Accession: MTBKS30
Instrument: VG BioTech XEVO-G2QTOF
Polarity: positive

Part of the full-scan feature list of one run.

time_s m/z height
694 612.500 3.6e2
694 634.430 2.3e2
694 392.290 1.6e2
695 512.808 2.8e2
695 568.485 2.5e2
695 183.993 2.2e2
695 136.021 1.9e2
695 138.992 1.8e2
695 534.310 1.4e2
697 180.989 3.0e2
697 810.528 2.1e2
697 365.170 1.7e2
697 436.398 1.2e2
698 941.605 3.4e2
698 546.371 1.5e2
698 480.424 1.3e2
698 104.106 3.5e2
698 171.148 3.4e2
698 112.087 3.2e2
698 349.174 2.6e2
698 236.962 2.2e2
698 722.496 1.7e2
698 241.886 1.2e2
699 429.247 2.1e2
699 678.457 2.1e2
699 590.400 1.1e2
700 236.140 1.8e2
700 347.179 1.3e2
700 502.353 1.1e2
701 202.177 3.0e2
701 231.099 1.6e2
701 170.095 1.4e2
701 170.985 1.3e2
701 275.125 1.3e2
701 241.162 1.1e2
701 367.187 3.3e2
701 383.182 1.8e2
701 349.189 1.5e2
702 254.153 2.0e2
702 136.024 2.0e2
